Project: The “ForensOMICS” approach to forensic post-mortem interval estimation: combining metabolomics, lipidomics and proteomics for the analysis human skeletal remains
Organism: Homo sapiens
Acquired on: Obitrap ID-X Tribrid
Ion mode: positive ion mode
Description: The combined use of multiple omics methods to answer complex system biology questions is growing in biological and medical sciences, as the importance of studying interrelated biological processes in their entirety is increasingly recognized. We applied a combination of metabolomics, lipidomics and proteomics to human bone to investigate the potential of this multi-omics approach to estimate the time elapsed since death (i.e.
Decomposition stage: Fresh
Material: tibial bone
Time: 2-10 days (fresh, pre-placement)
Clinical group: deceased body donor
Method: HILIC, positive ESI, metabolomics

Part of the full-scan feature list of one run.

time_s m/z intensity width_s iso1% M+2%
209 142.097 2.2e5 5 - -
209 453.343 1.6e5 7 - -
209 251.080 1.4e5 3 - -
209 287.159 1.2e5 6 - -
209 655.878 1.1e5 4 - -
209 129.102 1.0e5 7 - -
209 121.039 7.7e4 6 - -
209 102.055 3.4e5 5 - -
209 265.117 1.6e5 6 - -
211 152.081 2.5e5 6 - -
211 311.134 2.0e5 5 - -
211 254.149 1.7e5 6 - -
211 324.116 1.1e5 9 - -
211 337.186 9.9e4 10 - -
211 288.094 9.2e4 10 - -
211 138.066 2.9e5 4 - -
211 177.076 2.5e5 7 - -
211 276.170 2.2e5 5 - -
211 858.098 1.9e5 9 - -
211 528.312 1.9e5 6 31 -
211 113.107 1.8e5 13 - -
211 646.467 1.7e5 9 - -
211 549.060 1.4e5 2 - -
211 270.107 1.2e5 15 - -
211 129.065 1.0e5 4 - -
211 511.286 1.0e5 5 - -
211 333.116 1.0e5 3 - -
211 612.372 8.3e4 2 - -
211 481.276 8.2e4 9 - -
211 318.144 8.0e4 5 - -
211 555.312 7.9e4 6 - -
211 269.160 7.8e4 12 - -
211 383.265 7.2e4 9 - -
212 215.138 1.1e5 5 - -
212 170.128 9.3e4 5 - -
213 111.091 3.1e5 5 - -
213 140.118 9.8e4 5 - -
213 343.160 8.9e4 5 - -
214 266.112 1.5e5 13 - -
214 389.257 8.3e4 8 - -
214 331.142 7.5e4 5 - -
214 610.369 3.7e5 5 41 -
214 273.155 3.5e5 5 - -
214 228.133 2.5e5 5 - -
214 821.567 1.7e5 4 - -
214 553.723 1.3e5 2 108 -
214 318.212 1.3e5 5 - -
214 331.208 1.2e5 2 - -
214 518.315 1.1e5 3 - -
214 183.112 1.1e5 8 - -
214 199.107 1.1e5 6 - -
214 399.223 1.1e5 5 - -
214 467.300 1.1e5 5 - -
214 386.239 9.9e4 6 - -
214 229.165 9.5e4 5 - -
214 227.138 9.4e4 9 - -
214 506.391 8.9e4 5 - -
214 255.144 8.7e4 7 - -
214 345.231 8.2e4 8 - -
214 442.265 7.6e4 9 - -
215 140.081 1.8e5 6 - -
216 295.137 4.3e5 9 - -
216 344.227 3.7e5 21 - -
216 216.087 2.4e5 3 - -
216 602.441 2.1e5 2 - -
216 242.113 1.8e5 31 - -
216 187.057 1.7e5 6 - -
216 314.170 1.5e5 10 - -
216 140.070 1.3e5 13 - -
216 583.074 1.2e5 2 - -
216 636.444 1.2e5 4 - -
216 311.170 1.1e5 5 - -
216 116.106 1.0e5 4 - -
216 638.970 1.0e5 5 - -
216 341.181 9.6e4 9 - -
216 329.181 9.5e4 5 - -
216 458.224 9.0e4 6 - -
216 540.329 8.7e4 6 - -
216 398.203 8.7e4 4 - -
216 456.208 8.7e4 3 - -
216 562.341 8.1e4 11 - -
216 800.558 8.1e4 24 - -
216 242.174 7.8e4 4 - -
216 211.143 7.4e4 8 - -
216 373.171 7.3e4 9 - -
216 215.102 2.1e5 5 - -
217 237.084 2.2e5 5 - -
217 197.091 8.2e4 6 - -
217 451.179 7.9e4 4 - -
218 229.117 2.3e5 7 - -
218 465.194 1.3e5 4 - -
218 247.172 7.2e4 8 - -
218 513.816 3.7e5 9 - -
218 251.099 3.6e5 5 10 -
218 281.123 1.8e5 5 - -
219 299.170 3.4e5 9 15 -
219 357.224 2.2e5 7 - -
219 524.370 1.6e5 8 - -
219 667.307 7.3e4 5 - -
219 290.110 2.9e5 5 - -
219 226.068 8.9e4 6 - -
219 281.160 7.7e4 8 - -
219 126.102 7.3e4 6 - -
220 268.128 2.2e5 6 14 -
220 475.324 8.1e4 5 - -
220 261.130 7.8e4 6 - -
220 217.104 7.2e4 6 - -
221 322.136 1.9e5 6 - -
221 188.127 1.3e5 5 - -
221 126.066 1.1e5 5 - -
221 349.148 8.4e4 6 - -
221 111.055 8.1e4 6 - -
221 358.207 8.1e4 13 - -
222 122.071 4.1e5 5 - -
222 689.991 3.7e5 6 - -
222 215.175 3.3e5 5 - -
222 300.154 3.2e5 6 14 -
222 616.456 2.9e5 9 - -
222 326.377 2.4e5 11 28 -
222 307.137 2.2e5 5 - -
222 285.155 2.1e5 6 - -
222 172.107 2.0e5 5 - -
222 814.573 1.9e5 6 - -
222 179.117 1.6e5 3 - -
222 734.519 1.6e5 6 - -
222 217.154 1.4e5 3 - -
222 225.123 1.4e5 5 - -
222 225.086 1.4e5 4 - -
222 393.209 1.3e5 9 - -
222 480.344 1.2e5 6 - -
222 558.415 1.2e5 3 - -
222 169.133 1.2e5 6 - -
222 549.060 1.2e5 4 - -
222 349.182 1.2e5 6 - -
222 305.156 1.1e5 6 - -
222 437.235 1.1e5 7 - -
222 469.360 1.1e5 5 - -
222 197.128 1.0e5 7 - -
222 138.102 9.7e4 6 - -
222 343.208 9.5e4 5 - -
222 337.149 8.6e4 6 - -
222 496.419 8.5e4 3 - -
222 222.148 7.3e4 4 - -
222 880.612 7.3e4 14 - -
223 141.065 4.4e5 5 - -
223 573.848 3.0e5 8 - -
223 770.547 2.4e5 4 - -
223 687.430 1.7e5 6 - -
223 483.375 1.7e5 17 - -
223 304.299 1.7e5 12 - -
223 262.115 1.7e5 9 - -
223 254.112 1.4e5 8 - -
223 244.128 1.4e5 5 - -
223 580.428 1.3e5 7 36 -
223 555.352 1.2e5 3 - -
223 650.394 8.5e4 5 - -
223 606.368 8.5e4 7 - -
223 524.707 8.3e4 5 - -
223 523.668 7.6e4 3 - -
223 514.389 7.2e4 6 - -
223 464.298 7.2e4 5 - -
223 286.139 9.8e4 6 - -
223 167.078 7.8e4 4 - -
224 252.095 1.1e5 5 - -
224 534.386 9.9e4 6 - -
224 175.120 9.5e4 5 - -
224 612.502 8.3e4 5 - -
224 195.112 7.9e4 8 - -
225 114.102 4.2e5 5 - -
225 522.354 1.7e5 6 35 -
225 128.070 1.2e5 5 - -
225 308.121 1.0e5 6 - -
225 173.460 9.4e4 3 - -
225 115.075 8.7e4 5 - -
226 135.091 2.7e5 4 - -
226 858.098 1.6e5 6 - -
226 314.170 1.4e5 8 - -
226 105.069 1.3e5 4 - -
226 134.096 9.2e4 5 - -
226 238.118 8.4e4 9 - -
226 298.186 8.1e4 5 - -
226 383.228 7.9e4 6 - -
226 241.129 7.6e4 6 - -
226 543.312 7.5e4 5 - -
226 240.133 2.7e5 9 - -
227 279.105 9.1e4 5 - -
227 138.054 7.8e4 6 - -
227 240.097 7.6e4 6 - -
228 143.081 1.1e5 6 - -
229 166.097 2.2e5 6 - -
229 667.307 1.2e5 5 37 -
229 186.123 1.0e5 5 - -
229 227.102 9.5e4 9 - -
230 249.084 9.4e4 11 - -
230 411.223 9.2e4 13 - -
230 127.050 7.4e4 4 - -
230 531.254 9.2e4 5 - -
231 792.059 3.8e5 16 - -
231 814.072 3.1e5 6 21 -
231 215.175 2.7e5 6 - -
